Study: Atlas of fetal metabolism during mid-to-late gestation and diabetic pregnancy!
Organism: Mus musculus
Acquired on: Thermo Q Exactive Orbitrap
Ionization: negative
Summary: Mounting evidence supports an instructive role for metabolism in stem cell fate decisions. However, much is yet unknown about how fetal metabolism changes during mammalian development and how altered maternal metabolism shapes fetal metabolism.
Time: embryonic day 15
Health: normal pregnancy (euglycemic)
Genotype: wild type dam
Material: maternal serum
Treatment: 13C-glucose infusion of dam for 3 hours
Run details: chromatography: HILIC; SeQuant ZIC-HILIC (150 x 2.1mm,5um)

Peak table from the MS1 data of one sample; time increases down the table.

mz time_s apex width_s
147.022 505 5.1e4 19
120.011 505 4.8e4 25
409.041 505 4.6e4 19
174.050 505 4.4e4 22
553.074 505 4.2e4 13
371.973 505 3.7e4 22
468.957 505 3.5e4 19
213.077 505 2.0e4 22
387.076 505 1.9e4 13
185.075 508 2.6e5 32
99.007 508 2.4e5 37
117.031 508 1.1e5 16
191.048 508 1.0e5 31
190.949 508 9.4e4 25
116.984 508 9.3e4 19
103.997 508 7.7e4 88
253.049 508 7.6e4 22
649.092 508 5.8e4 37
389.984 508 5.8e4 22
130.997 508 5.7e4 41
128.979 508 5.4e4 25
129.034 508 4.9e4 28
229.092 508 4.9e4 25
184.894 508 4.9e4 60
168.989 508 4.8e4 25
258.037 508 4.5e4 22
152.979 508 3.9e4 19
175.023 508 3.7e4 29
208.949 508 3.7e4 22
171.040 508 3.5e4 16
209.063 508 3.4e4 25
94.989 508 3.2e4 82
94.955 508 3.0e4 29
314.893 508 3.0e4 32
74.031 508 2.9e4 19
151.042 508 2.8e4 13
361.016 508 2.8e4 16
158.125 508 2.5e4 57
73.028 511 2.1e5 29
390.980 511 1.9e5 25
150.038 511 1.3e5 41
372.969 511 1.2e5 25
545.174 511 7.0e4 22
667.206 511 6.7e4 22
563.184 511 6.6e4 22
382.994 511 6.4e4 19
251.003 511 5.5e4 19
191.090 511 5.0e4 13
259.012 511 4.9e4 32
291.218 511 4.9e4 29
683.184 511 3.4e4 13
198.953 511 3.4e4 19
213.000 511 3.0e4 19
352.144 514 9.9e4 32
117.004 514 7.6e4 16
364.984 514 5.9e4 22
515.095 514 4.6e4 22
261.028 514 3.5e4 22
184.071 514 2.4e4 19
531.072 514 2.4e4 16
160.024 518 3.9e5 19
261.072 518 3.7e5 19
398.129 518 1.5e5 19
172.956 518 4.9e4 22
239.033 518 4.4e4 16
116.958 518 4.2e4 82
527.060 518 3.2e4 19
140.010 521 4.6e5 22
148.023 521 3.6e5 19
103.030 521 2.2e5 16
403.073 521 7.7e4 19
385.061 521 7.3e4 19
182.979 521 4.3e4 54
94.991 521 3.7e4 32
277.032 524 1.8e5 28
431.014 524 1.3e5 10
274.140 524 1.3e5 22
451.124 524 1.2e5 16
291.029 524 1.1e5 16
530.986 524 8.4e4 10
433.009 524 7.6e4 13
291.065 524 7.1e4 16
196.044 524 4.6e4 26
331.053 524 3.5e4 16
283.052 524 3.3e4 13
210.007 524 3.0e4 19
199.054 524 2.8e4 22
166.050 524 2.7e4 70
254.912 527 4.1e5 44
96.957 527 4.0e5 25
427.005 527 3.7e5 41
96.942 527 2.2e5 13
242.990 527 2.0e5 16
524.982 527 1.8e5 41
221.059 527 1.7e5 19
412.030 527 1.5e5 47
182.936 527 1.5e5 59
359.048 527 9.1e4 16
194.995 527 8.6e4 25
237.987 527 6.1e4 16
184.932 527 5.3e4 72
145.030 527 3.7e4 16
552.800 527 3.1e4 38
255.912 527 2.3e4 13
334.878 530 4.1e5 35
96.993 530 3.8e5 22
136.022 530 3.3e5 9
103.002 530 3.0e5 22
96.971 530 2.3e5 22
194.915 530 1.7e5 22
195.017 530 1.6e5 16
510.843 530 1.4e5 25
432.855 530 1.3e5 31
291.011 530 1.2e5 16
194.954 530 1.2e5 16
487.035 530 1.1e5 28
96.962 530 9.2e4 19
292.869 530 7.9e4 22
352.889 530 7.7e4 38
236.901 530 7.2e4 38
585.012 530 6.6e4 19
333.058 530 5.4e4 22
178.939 530 5.3e4 19
196.893 530 5.3e4 28
292.936 530 5.2e4 13
176.909 530 4.3e4 19
180.951 530 3.6e4 41
394.845 530 3.3e4 38
389.264 530 2.8e4 19
95.004 530 2.5e4 32
185.153 530 1.8e4 22
140.916 533 3.7e5 28
414.844 533 3.7e5 22
510.858 533 2.3e5 31
220.882 533 1.8e5 19
586.852 533 1.6e5 16
122.905 533 1.5e5 25
318.859 533 1.4e5 19
158.924 533 1.4e5 19
412.868 533 1.3e5 31
183.030 533 1.3e5 60
238.893 533 1.2e5 25
182.954 533 1.1e5 51
308.056 533 1.0e5 44
392.903 533 7.9e4 16
496.861 533 7.7e4 19
336.870 533 7.7e4 16
356.967 533 6.9e4 19
706.810 533 6.5e4 25
117.007 533 6.3e4 22
416.836 533 6.0e4 19
601.985 533 5.7e4 28
398.884 533 5.5e4 19
428.854 533 5.5e4 31
525.940 533 4.5e4 44
401.067 533 4.5e4 19
804.780 533 4.4e4 22
496.802 533 3.6e4 16
652.753 533 3.6e4 22
458.851 533 3.3e4 35
157.085 533 2.6e4 60
572.787 533 2.4e4 31
96.979 537 4.1e5 16
96.958 537 3.3e5 22
510.992 537 3.0e5 38
133.006 537 2.7e5 13
194.976 537 1.6e5 22
608.836 537 1.3e5 22
720.935 537 9.9e4 31
96.955 537 9.6e4 22
258.991 537 8.3e4 28
624.798 537 8.2e4 22
163.023 537 7.9e4 66
136.960 537 6.3e4 44
818.912 537 5.7e4 25
341.086 537 5.6e4 22
300.849 537 5.4e4 16
78.965 537 4.9e4 19
398.825 537 4.8e4 19
802.935 537 3.9e4 25
722.777 537 3.8e4 19
194.911 537 3.7e4 19
330.878 537 3.5e4 38
916.888 537 3.0e4 19
414.885 537 2.3e4 16
385.988 540 2.6e5 22
238.976 540 1.9e5 19
134.032 540 1.5e5 28
704.958 540 1.3e5 35
194.936 540 1.3e5 25
134.021 540 9.6e4 25
358.983 540 9.0e4 22
622.959 540 8.5e4 38
172.024 540 8.1e4 28
135.035 540 7.4e4 28
137.024 540 6.6e4 38
328.973 540 6.2e4 22
133.996 540 4.5e4 16
234.000 540 4.3e4 22
182.929 540 4.0e4 82
730.752 540 3.5e4 19
194.983 540 3.0e4 13
274.938 540 2.9e4 16
129.999 540 2.6e4 51
241.216 540 2.2e4 51
185.080 540 1.9e4 32
133.007 543 4.2e5 25
314.904 543 3.8e5 41
133.018 543 3.4e5 28
133.053 543 3.3e5 19
71.012 543 2.8e5 16
261.006 543 2.7e5 38
133.033 543 1.8e5 19
132.990 543 1.7e5 16
275.021 543 1.7e5 16
133.019 543 1.2e5 25
132.970 543 1.1e5 22
276.024 543 8.4e4 16
96.954 543 8.3e4 22
534.802 543 7.4e4 38
96.981 543 6.8e4 28
632.780 543 6.0e4 31
295.004 543 5.9e4 57
237.979 543 5.2e4 19
136.005 543 4.2e4 19
72.991 543 4.1e4 32
72.016 543 3.9e4 22
119.016 543 3.7e4 25
728.790 543 2.5e4 19
250.144 543 2.5e4 66
131.070 543 1.8e4 25
133.008 546 4.1e5 22
96.942 546 2.6e5 22
96.979 546 2.4e5 19
133.054 546 2.3e5 19
505.986 546 2.1e5 22
118.012 546 1.5e5 28
133.975 546 1.4e5 25
133.998 546 1.3e5 16
132.999 546 1.1e5 22
133.023 546 9.4e4 19
133.004 546 9.1e4 22
134.011 546 9.0e4 19
134.978 546 6.5e4 19
504.009 546 5.9e4 38
114.970 546 5.3e4 22
136.039 546 4.3e4 25
356.998 546 4.1e4 19
135.981 546 3.8e4 19
312.988 546 3.4e4 22
369.004 546 2.8e4 28
308.967 546 2.7e4 22
115.035 546 2.6e4 25
388.968 546 2.5e4 28
474.811 546 2.2e4 25
606.981 549 2.3e5 38
96.972 549 1.2e5 38
133.026 549 8.2e4 19
413.028 549 6.2e4 44
135.037 549 5.9e4 19
105.018 549 4.7e4 82
115.015 549 4.6e4 22
644.940 549 3.6e4 38
249.149 549 2.7e4 54
525.985 549 2.4e4 22
309.994 549 2.0e4 15
509.004 552 2.9e5 41
216.927 552 2.7e5 44
182.991 552 1.4e5 65
134.034 552 1.2e5 19
244.963 552 7.3e4 91
628.963 552 7.3e4 22
198.916 552 6.4e4 38
252.972 552 5.2e4 25
454.837 552 5.0e4 25
726.940 552 4.9e4 25
184.988 552 4.6e4 82
133.036 552 4.4e4 16
313.113 552 3.7e4 32
316.953 552 3.5e4 22
356.860 552 2.9e4 19
742.914 552 2.6e4 22
246.960 552 2.4e4 22
132.994 555 3.3e5 32
304.990 555 1.8e5 19
307.150 555 1.6e5 22
118.950 555 1.2e5 44
346.992 555 9.8e4 22
530.986 555 8.6e4 16
349.020 555 6.9e4 16
335.156 555 6.6e4 19
293.134 555 6.1e4 28
434.862 555 4.2e4 22
532.840 555 3.7e4 38
546.964 555 3.2e4 22
232.901 555 3.1e4 38
272.946 555 3.0e4 25
402.967 555 3.0e4 13
493.998 555 2.7e4 13
405.126 555 2.3e4 19
220.146 555 1.9e4 13
174.945 559 2.2e5 44
182.971 559 1.0e5 75
433.009 559 9.7e4 16
415.035 559 8.0e4 13
530.952 559 7.5e4 38
258.977 559 6.8e4 13
413.016 559 6.6e4 41
423.021 559 5.1e4 13
336.886 559 4.5e4 16
210.023 559 3.9e4 13
630.952 559 3.4e4 38
532.973 559 3.2e4 13
448.986 559 2.5e4 13
124.039 559 2.0e4 22
261.149 559 1.9e4 16
152.985 562 2.4e5 19
432.975 562 1.2e5 28
156.101 562 3.0e4 75
823.065 562 2.5e4 19
117.054 562 2.5e4 19
431.015 565 3.6e5 10
449.025 565 2.4e5 10
411.041 565 2.1e5 10
182.897 565 1.6e5 40
376.972 565 1.5e5 13
182.955 565 1.1e5 70
183.026 565 9.9e4 16
388.855 565 8.5e4 10
135.044 565 5.5e4 28
135.069 565 3.6e4 13
607.129 568 3.7e5 53
499.103 568 3.4e5 30
88.038 568 2.9e5 9
352.013 571 3.1e5 30
84.008 571 2.7e5 555
182.967 571 2.1e5 15
86.022 571 1.7e5 21
175.003 571 1.4e5 18
175.502 571 9.8e4 18
583.218 574 4.0e5 27
123.056 574 3.6e5 21
185.055 574 2.8e5 27
141.065 574 2.4e5 24
217.082 574 2.4e5 24
88.037 574 2.1e5 12
145.045 574 1.9e5 34
428.967 574 1.8e5 36
247.055 574 1.6e5 24
243.506 574 1.5e5 18
636.081 574 1.5e5 34
157.060 577 4.6e5 24
157.097 577 4.1e5 24
159.112 577 3.8e5 24
102.018 577 3.7e5 21
73.021 577 2.5e5 27
582.796 577 2.5e5 21
129.065 577 2.3e5 27
171.076 577 2.2e5 24
233.076 577 2.2e5 24
87.030 577 2.0e5 21
123.540 577 1.8e5 27
98.023 577 1.7e5 36
91.243 577 1.7e5 21
176.999 577 1.3e5 18
203.102 580 4.2e5 24
348.000 580 4.1e5 37
123.026 580 3.7e5 18
145.027 580 2.9e5 18
201.050 580 2.0e5 24
123.077 580 1.8e5 27
123.058 580 1.7e5 24
249.071 580 1.7e5 27
115.026 580 1.4e5 15
640.089 580 1.3e5 37
259.021 580 1.3e5 21
523.085 583 4.4e5 30
123.079 583 2.8e5 24
145.022 583 2.8e5 24
245.077 583 2.5e5 24
145.014 583 2.3e5 21
123.006 583 2.3e5 15
159.076 583 2.3e5 21
132.047 583 1.6e5 21
228.074 583 1.5e5 30
329.038 583 1.1e5 28
173.495 586 1.6e5 30
101.023 586 9.5e4 414
429.967 589 2.4e5 43
291.226 589 2.1e5 34
502.167 589 1.2e5 22
274.141 592 1.0e5 13
201.134 592 8.0e4 22
168.980 595 1.9e5 19
182.988 595 1.3e5 78
501.119 595 1.3e5 22
313.003 598 1.4e5 19
147.028 598 1.2e5 28
118.997 598 1.2e5 25
117.018 598 1.1e5 44
